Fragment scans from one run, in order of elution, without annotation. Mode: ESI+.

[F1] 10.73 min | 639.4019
150.126;8
156.075;12
196.117;8
212.069;8
226.947;8
252.870;8
264.933;8
265.961;15
284.258;9
291.223;8
362.927;17
362.964;9
441.296;11
462.201;8
568.157;8
602.379;9
635.357;8
635.729;9
636.450;12
637.396;11
637.899;8
639.404;100

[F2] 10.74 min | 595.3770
147.065;6
153.049;7
171.062;7
173.077;8
184.897;7
185.880;6
199.097;6
226.949;6
247.108;7
252.880;6
257.135;6
266.995;7
322.872;6
326.924;7
331.166;8
355.069;13
422.870;8
456.853;6
525.286;11
570.712;6
593.368;15
595.380;100

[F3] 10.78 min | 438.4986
76.001;2
178.995;2
179.104;2
214.257;2
227.117;2
247.205;2
271.157;2
271.314;2
315.137;2
351.826;2
363.893;2
365.357;2
366.308;2
371.159;2
373.001;2
389.843;2
397.219;2
405.216;2
406.214;2
418.432;2
430.904;2
438.501;100

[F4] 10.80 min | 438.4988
122.845;1
184.888;1
215.050;1
215.137;1
221.140;1
240.143;1
242.280;2
247.198;1
252.876;1
286.316;1
287.701;1
303.894;1
306.885;1
315.149;1
331.173;1
346.756;1
372.167;2
399.268;1
406.230;1
436.302;1
436.504;2
438.501;100

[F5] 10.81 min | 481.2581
129.985;7
181.159;8
199.085;8
213.072;6
226.248;9
226.964;6
227.243;6
266.302;8
283.245;7
315.176;8
317.087;7
425.312;7
441.295;79
442.257;7
442.296;22
443.309;8
443.338;8
461.195;8
478.320;8
479.281;7
479.368;7
481.260;100

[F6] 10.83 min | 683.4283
146.118;7
158.960;6
226.951;9
265.072;7
284.901;6
347.167;7
363.927;7
455.293;6
456.849;7
479.208;8
498.905;7
526.958;6
548.968;6
569.327;6
619.496;6
625.082;9
637.378;8
679.518;7
680.349;8
681.495;6
681.586;6
683.430;100

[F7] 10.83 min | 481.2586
149.017;6
149.134;6
158.957;6
226.955;5
229.122;5
232.026;6
271.153;7
345.841;5
362.937;6
374.910;6
381.082;6
441.294;53
441.370;5
442.299;14
444.902;5
457.347;5
474.302;8
478.490;5
478.790;5
479.238;6
479.361;8
481.258;100

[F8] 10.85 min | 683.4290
129.987;5
158.964;5
196.125;5
226.951;13
294.938;5
324.352;5
362.922;8
378.898;5
439.241;5
516.530;7
524.832;5
597.318;5
603.458;5
613.337;6
617.439;6
647.728;5
650.339;5
651.909;6
666.616;5
675.955;7
681.423;6
683.432;100

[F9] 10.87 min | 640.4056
185.072;19
199.091;17
200.103;17
226.951;17
282.947;17
309.118;22
311.320;22
315.169;16
364.925;19
368.170;20
437.870;17
570.302;17
573.850;17
607.273;18
616.381;17
628.572;22
637.322;17
638.023;18
638.379;22
638.503;17
638.719;19
640.407;100

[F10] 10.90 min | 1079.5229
134.997;7
158.962;12
226.949;19
280.143;15
281.148;7
296.158;8
310.919;7
336.921;8
362.924;11
395.219;7
430.923;7
584.464;7
660.788;7
703.893;7
770.840;10
936.729;7
941.303;9
948.829;8
953.728;8
1007.752;7
1037.334;8
1079.533;100

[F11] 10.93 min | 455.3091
61.952;2
149.018;2
175.012;2
187.060;3
226.956;3
245.821;2
320.869;3
348.835;2
349.178;2
389.188;3
390.870;3
391.473;2
393.172;2
412.137;2
413.164;2
414.278;2
452.263;4
453.208;2
453.273;2
453.299;6
453.350;3
455.312;100

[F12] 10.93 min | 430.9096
149.022;15
158.963;22
176.028;8
183.101;7
197.970;7
226.914;6
226.951;100
227.956;19
228.952;9
252.873;6
293.200;12
294.216;6
300.994;7
311.293;7
318.880;7
320.854;16
371.205;6
415.250;6
428.265;7
429.171;8
429.259;13
429.315;33

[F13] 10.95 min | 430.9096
90.975;7
93.915;8
133.089;8
142.169;8
149.022;28
158.963;13
186.089;8
205.104;8
226.949;100
227.950;19
255.055;8
261.104;8
265.974;9
275.160;7
320.859;10
361.218;7
362.929;12
365.045;8
397.731;7
423.192;8
429.255;10
429.313;18

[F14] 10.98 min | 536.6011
122.098;10
128.956;10
144.136;9
175.083;9
197.972;10
226.950;21
254.286;9
256.296;8
265.963;21
267.088;9
312.841;9
318.076;8
355.190;9
402.252;8
453.169;8
471.359;11
478.542;8
489.824;9
490.331;10
492.550;9
533.843;8
536.596;100

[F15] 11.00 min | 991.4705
158.963;5
226.951;11
243.942;5
265.961;10
270.977;5
280.135;5
281.153;5
294.953;5
421.254;5
423.164;5
453.398;5
455.320;10
455.392;5
457.829;5
522.593;5
524.823;5
699.426;5
825.544;5
858.836;5
923.827;5
947.241;5
991.477;100

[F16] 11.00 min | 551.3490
122.093;9
228.228;11
254.280;9
275.107;12
287.140;10
298.300;9
313.377;11
371.231;10
418.130;12
441.295;9
464.518;10
474.472;9
482.265;13
484.250;9
492.546;47
493.546;19
508.267;9
508.552;10
548.586;11
549.179;10
549.330;10
551.356;100

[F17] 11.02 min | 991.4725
225.079;2
226.949;5
226.979;2
282.154;2
362.921;3
365.969;2
366.185;2
425.928;2
430.910;4
455.309;3
469.913;2
570.411;2
637.204;2
752.672;2
799.785;2
839.349;2
852.716;2
855.837;2
921.632;2
971.541;2
988.561;2
991.478;100

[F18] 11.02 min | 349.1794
129.092;4
180.867;5
216.102;4
259.053;4
304.161;4
346.163;4
347.135;3
347.253;4
349.181;100

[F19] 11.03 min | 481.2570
149.025;8
209.036;7
243.936;8
244.132;8
284.284;10
297.145;6
308.191;6
371.784;7
413.248;6
414.253;7
419.222;6
434.954;6
440.313;6
440.455;8
441.295;51
442.302;11
465.376;7
479.212;9
479.251;12
479.325;10
481.259;100

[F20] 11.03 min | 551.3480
90.977;7
125.058;8
145.955;8
226.950;13
228.237;7
254.283;10
257.266;8
266.272;10
295.312;8
333.713;10
344.238;8
465.229;7
481.265;30
492.545;22
493.569;23
495.222;7
507.280;7
508.556;10
531.487;7
548.628;9
549.398;13
551.353;100

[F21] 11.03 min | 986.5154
118.154;43
196.979;40
200.954;40
226.952;87
304.966;39
307.981;40
355.085;51
362.924;67
363.927;39
366.172;100
379.909;39
402.931;43
430.916;88
455.220;50
456.312;40
551.270;40
651.857;72
686.834;40
720.004;44
841.345;40
850.776;44
918.589;45

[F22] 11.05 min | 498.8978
158.965;9
159.968;8
168.078;9
175.028;9
226.950;100
227.953;15
265.955;12
285.268;10
294.937;9
320.862;16
353.231;9
362.922;25
430.913;17
455.315;56
456.312;36
457.331;14
459.333;9
485.347;13
495.566;13
496.544;11
497.246;12
497.303;13

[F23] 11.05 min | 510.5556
170.006;10
186.086;10
236.205;9
242.917;9
254.283;11
256.251;9
282.321;11
283.312;12
304.974;10
309.996;12
316.123;10
327.196;10
441.299;13
446.280;9
456.845;11
492.545;10
507.327;39
507.541;19
507.800;30
508.330;18
508.575;100
510.556;59

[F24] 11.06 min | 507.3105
158.957;41
181.078;48
199.088;48
233.110;42
254.140;44
256.296;54
257.265;59
265.957;49
270.328;47
290.255;43
304.971;54
437.240;74
441.302;95
443.295;42
469.327;50
485.319;55
487.782;45
504.264;48
504.513;99
505.289;63
505.329;100
505.506;51

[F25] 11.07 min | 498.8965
90.974;8
156.015;11
158.915;7
158.964;19
208.130;7
226.950;100
227.947;9
258.285;8
294.940;11
320.867;8
362.922;21
430.907;15
455.309;37
456.317;28
463.281;11
463.783;10
466.326;8
495.568;12
496.327;7
496.541;26
497.277;12
497.380;18

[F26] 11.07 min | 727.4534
122.098;7
226.951;15
252.875;9
270.967;6
292.913;6
293.206;12
351.879;7
430.925;7
451.239;6
509.308;6
518.839;6
524.830;6
526.319;6
562.897;7
593.826;12
657.367;10
685.430;10
686.433;9
725.403;9
725.509;13
725.832;7
727.456;100

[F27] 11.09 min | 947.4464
129.985;5
135.104;4
226.949;4
265.965;5
294.942;4
361.740;3
362.929;5
366.186;3
430.913;4
441.309;3
447.905;4
455.303;3
499.265;3
673.887;4
809.865;4
838.168;3
842.853;3
943.514;4
944.559;3
945.647;3
945.749;4
947.452;100

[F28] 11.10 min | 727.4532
145.955;8
158.961;17
184.888;14
226.951;24
317.197;9
320.856;12
455.307;11
456.310;10
495.240;8
498.901;14
500.387;8
536.017;8
537.017;8
547.096;8
592.823;12
657.306;8
657.376;18
685.429;20
686.438;17
724.613;9
725.466;12
727.458;100

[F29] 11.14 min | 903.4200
122.091;1
158.961;2
226.949;10
262.908;1
265.956;2
280.140;2
294.930;2
362.924;4
430.916;2
469.922;2
498.901;2
522.599;1
561.329;2
566.893;4
634.879;6
702.854;2
770.850;5
772.864;1
838.830;2
887.363;2
899.658;2
903.425;100

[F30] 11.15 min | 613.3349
134.999;7
158.960;8
161.128;9
165.126;8
183.057;8
195.053;9
207.029;7
226.950;7
311.322;8
312.306;8
379.917;8
483.383;9
483.777;9
501.754;8
551.344;7
560.222;7
581.377;7
590.057;8
610.248;7
610.391;14
611.336;10
613.337;100

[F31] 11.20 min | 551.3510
138.870;5
188.095;5
216.090;4
265.964;4
283.308;5
308.120;4
379.165;5
425.223;4
441.215;13
442.219;7
475.299;14
476.296;8
478.337;5
481.258;12
492.545;20
493.572;6
497.276;100
498.282;38
499.272;7
548.565;7
549.803;5
551.354;50

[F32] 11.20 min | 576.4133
170.084;10
226.946;12
251.042;30
267.270;10
307.107;45
308.110;20
363.170;48
364.171;47
419.232;10
441.296;14
455.315;9
475.298;67
476.303;45
492.556;16
507.221;10
520.352;100
521.359;31
521.435;10
522.373;9
573.334;11
573.596;14
574.567;23

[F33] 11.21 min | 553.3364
146.967;5
186.086;5
282.316;7
284.290;5
352.894;6
378.925;5
441.211;12
442.215;7
455.328;4
465.247;6
476.294;6
479.339;5
492.542;8
493.552;10
497.277;100
498.280;31
499.286;6
550.622;13
551.169;5
551.351;63
551.632;9
553.343;5

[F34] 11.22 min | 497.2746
158.961;25
209.050;7
209.171;7
217.083;7
226.949;100
227.950;13
254.289;8
282.304;7
283.264;7
284.254;8
294.936;8
294.967;7
312.359;7
362.925;18
386.877;8
430.918;10
455.312;18
456.313;22
458.950;7
494.525;8
494.562;50
495.559;30

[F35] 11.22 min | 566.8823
158.963;64
158.990;13
226.950;100
227.955;13
252.869;12
265.958;12
272.196;12
284.298;13
294.937;26
296.946;12
310.303;15
362.924;70
414.767;15
430.911;55
498.976;13
510.554;24
527.819;14
529.295;16
564.606;26
565.160;13
565.295;15
565.343;29

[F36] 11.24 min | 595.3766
115.076;7
158.968;6
205.090;6
226.949;10
252.872;9
268.296;11
283.309;7
288.143;6
294.936;8
320.857;6
346.797;9
362.919;9
377.200;7
383.051;7
497.298;12
525.290;34
525.444;9
526.289;8
527.289;10
553.464;6
593.350;11
595.383;100

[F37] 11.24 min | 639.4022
158.955;5
226.951;9
234.977;5
295.193;5
311.295;5
340.202;5
347.167;6
367.037;5
401.938;7
485.789;5
539.303;6
553.287;5
556.358;5
569.316;9
570.320;5
583.319;6
636.418;10
636.513;6
637.382;7
637.431;5
637.803;6
639.409;100

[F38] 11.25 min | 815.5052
158.962;12
186.045;11
217.080;13
226.950;13
270.970;10
368.352;21
399.360;11
401.216;10
425.193;11
441.296;12
469.909;11
472.882;10
498.910;15
542.942;17
547.245;10
754.870;15
791.530;10
811.548;10
813.460;11
813.509;18
813.673;12
815.511;100

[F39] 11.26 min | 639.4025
173.132;7
226.954;13
250.281;7
255.224;9
265.958;8
310.302;7
315.187;6
345.727;6
362.921;7
371.169;10
387.313;7
437.183;7
507.148;6
569.317;10
635.925;7
636.418;9
636.571;6
637.300;8
637.401;10
637.462;10
637.503;9
639.408;100

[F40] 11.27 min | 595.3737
226.948;9
241.119;8
254.280;9
270.325;6
282.311;8
284.264;7
289.198;6
291.889;7
321.009;6
391.086;6
430.910;7
442.212;6
470.250;6
493.542;6
506.864;7
517.349;6
520.580;6
525.287;20
530.341;6
592.423;9
593.434;9
595.380;100

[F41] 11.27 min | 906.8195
158.959;18
226.950;100
227.945;10
282.954;11
285.245;11
294.931;13
334.991;13
362.923;21
437.266;14
470.345;11
488.174;13
566.887;16
567.906;10
629.481;11
634.865;15
702.876;26
731.781;12
770.845;22
896.472;11
901.538;12
903.557;39
904.559;15

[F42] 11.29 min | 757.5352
158.961;14
174.936;8
197.975;13
216.922;17
226.951;37
251.085;8
334.175;9
416.967;9
418.766;10
441.250;11
441.312;9
488.794;8
504.107;9
537.917;12
642.965;11
669.507;9
689.422;11
692.441;11
754.027;10
755.403;16
755.458;22
757.542;100

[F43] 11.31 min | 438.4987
135.000;1
186.214;1
193.041;1
214.252;2
232.100;1
242.281;1
253.887;1
265.965;1
273.055;1
294.728;1
300.966;1
304.978;1
322.970;1
374.919;1
384.959;1
389.286;1
406.224;1
413.889;1
420.466;1
436.172;1
436.235;1
438.503;100

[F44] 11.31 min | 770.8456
155.038;11
158.963;26
162.998;9
221.021;9
226.949;100
242.918;9
253.165;10
257.940;8
265.956;10
329.148;10
336.267;8
362.924;24
429.860;9
430.918;19
431.910;8
498.903;31
566.891;38
634.880;26
701.434;10
767.502;14
767.547;14
768.648;12

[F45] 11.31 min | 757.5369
94.064;11
148.067;15
158.963;19
164.917;11
200.951;11
226.946;19
268.958;10
270.977;9
320.866;11
345.905;10
540.885;10
543.750;11
556.861;11
651.879;10
659.319;10
691.606;10
693.497;11
753.560;10
755.346;11
755.461;26
755.648;10
757.540;100

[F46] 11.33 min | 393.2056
158.966;10
189.082;3
226.950;7
255.934;3
257.078;4
261.128;3
326.273;3
327.093;4
327.151;3
346.817;3
352.309;4
362.188;4
390.167;3
390.206;3
390.255;4
391.205;3
393.210;100

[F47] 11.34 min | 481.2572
127.142;7
141.165;5
257.187;5
273.088;5
377.231;5
394.369;8
395.002;6
407.416;5
413.894;6
433.347;5
441.167;5
441.300;14
442.192;5
442.347;7
450.404;5
462.403;6
474.811;7
478.516;8
479.244;9
479.280;6
479.331;8
481.263;100

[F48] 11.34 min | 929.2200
226.949;20
265.954;7
341.021;6
355.064;8
356.068;10
357.069;8
371.098;8
373.093;8
388.850;6
401.935;6
429.087;8
430.919;7
456.833;7
480.523;6
519.517;7
522.588;11
579.275;7
728.792;7
859.591;8
860.542;8
927.560;11
929.228;100

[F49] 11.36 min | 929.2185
133.085;4
158.965;10
226.949;10
265.955;6
320.870;4
341.015;5
355.068;4
357.070;5
362.926;4
371.103;9
373.097;5
430.087;4
445.117;4
446.112;10
447.121;6
480.514;4
566.878;4
859.536;6
925.275;5
926.260;4
927.589;4
929.227;100

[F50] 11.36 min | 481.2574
144.083;5
149.023;6
188.095;5
227.199;6
232.100;4
243.126;5
259.278;5
284.291;4
311.133;4
313.134;4
345.198;5
393.172;4
397.136;4
401.938;5
434.345;5
440.489;6
441.300;21
442.294;7
478.487;4
478.783;5
479.244;7
481.261;100

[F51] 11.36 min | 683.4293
142.939;5
157.991;8
158.959;9
173.075;5
215.173;6
226.953;12
288.116;6
320.866;6
325.328;6
326.970;7
343.142;6
385.221;7
442.807;5
443.926;5
587.340;6
614.323;5
647.962;6
679.434;6
680.464;6
681.530;6
681.610;6
683.434;100

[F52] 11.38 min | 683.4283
134.097;8
142.086;10
147.068;7
153.981;7
156.992;7
158.964;17
226.950;16
309.976;8
321.851;7
327.067;7
439.203;7
476.117;8
495.262;7
554.378;7
561.388;9
613.336;10
663.106;7
680.481;10
681.291;8
681.605;7
681.686;8
683.432;100

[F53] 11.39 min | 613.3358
122.094;8
227.204;10
272.056;10
282.311;8
310.306;10
330.311;8
336.840;9
340.015;11
356.066;8
388.856;11
410.107;9
443.229;11
446.290;9
456.927;8
477.990;9
542.112;10
565.553;9
609.507;8
609.676;10
610.682;8
611.691;11
613.341;100

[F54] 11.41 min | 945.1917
197.113;12
200.954;12
226.951;33
265.961;22
299.059;10
300.959;10
340.355;13
368.876;10
433.076;17
469.928;13
499.915;10
507.083;10
522.592;10
523.609;17
541.119;23
679.592;11
743.472;11
842.592;10
849.308;15
877.884;11
943.633;14
945.203;100

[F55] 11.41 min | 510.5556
106.951;11
116.047;8
175.039;10
244.119;8
254.279;9
271.150;10
277.920;9
282.318;8
287.140;8
291.137;9
362.922;10
410.151;9
441.300;15
444.940;11
468.425;9
480.041;8
492.560;11
507.326;55
507.807;17
508.327;50
508.575;49
510.560;100

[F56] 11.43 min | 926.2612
147.067;30
158.961;34
207.032;30
221.080;34
226.950;59
266.994;37
267.995;30
281.051;55
282.046;49
283.043;40
299.057;32
342.010;39
343.004;27
355.068;89
357.066;42
371.096;60
372.102;71
373.100;39
429.085;57
430.079;39
445.115;100
926.269;26

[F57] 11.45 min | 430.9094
149.042;4
151.073;3
158.013;4
158.960;21
184.888;3
191.110;5
225.863;3
226.951;100
227.001;3
228.969;3
293.207;6
294.940;5
320.861;4
362.925;4
365.335;4
367.171;4
376.203;3
397.247;4
415.258;3
415.292;3
428.240;4
429.316;20

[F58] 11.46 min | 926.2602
158.962;84
207.034;38
226.952;83
265.962;71
282.049;53
294.942;59
342.018;53
355.069;100
362.931;56
371.104;38
373.101;45
430.911;60
445.121;55
445.382;41
446.118;53
652.886;39
693.759;39
861.324;38
890.238;70
923.653;75
924.271;41
924.654;46

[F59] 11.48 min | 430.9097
124.892;4
127.153;4
133.087;4
142.162;4
149.025;5
158.962;23
177.108;4
209.246;4
226.949;100
227.960;5
261.086;4
265.167;4
265.965;5
285.107;5
294.247;4
311.105;4
326.086;5
365.806;4
428.259;6
429.186;6
429.275;7
429.318;18

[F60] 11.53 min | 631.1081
135.004;4
137.131;4
158.960;9
171.067;6
175.105;4
226.948;38
292.961;4
294.936;5
298.977;4
357.144;4
362.927;26
428.961;4
430.914;42
437.266;4
455.380;5
498.897;12
562.412;5
573.406;7
598.409;6
627.373;5
628.486;4
631.111;100

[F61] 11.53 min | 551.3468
111.043;8
135.000;8
158.960;10
200.098;9
209.040;10
215.095;8
226.954;11
255.284;8
479.256;8
481.264;9
482.261;10
485.294;8
492.551;24
493.562;11
515.319;9
548.352;14
548.387;9
548.572;17
549.300;12
549.350;13
549.569;13
551.352;100

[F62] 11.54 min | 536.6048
129.988;11
164.001;11
182.888;10
226.951;20
226.977;12
228.235;12
257.273;11
265.961;31
281.329;10
282.285;13
282.326;13
371.259;12
394.258;10
443.817;11
450.496;11
465.248;14
494.532;10
519.121;10
532.774;10
534.340;22
534.552;12
536.606;100

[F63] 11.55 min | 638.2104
147.068;3
197.964;3
226.951;14
227.954;4
294.941;5
362.923;17
363.923;6
430.915;17
431.917;6
432.913;3
498.900;4
552.519;3
569.309;9
607.376;3
622.498;3
634.121;4
635.107;10
635.353;3
635.387;3
636.111;12
636.466;4
638.213;100

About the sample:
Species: Cyanobacteria
Mass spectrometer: maXis
Preparation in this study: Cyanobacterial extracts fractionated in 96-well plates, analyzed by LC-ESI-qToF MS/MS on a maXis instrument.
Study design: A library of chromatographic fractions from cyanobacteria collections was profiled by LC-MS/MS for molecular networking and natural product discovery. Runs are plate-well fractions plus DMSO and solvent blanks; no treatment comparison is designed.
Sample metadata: method: LC-ESI-qToF MS/MS, maXis
Project: Cyanobacteria
Repository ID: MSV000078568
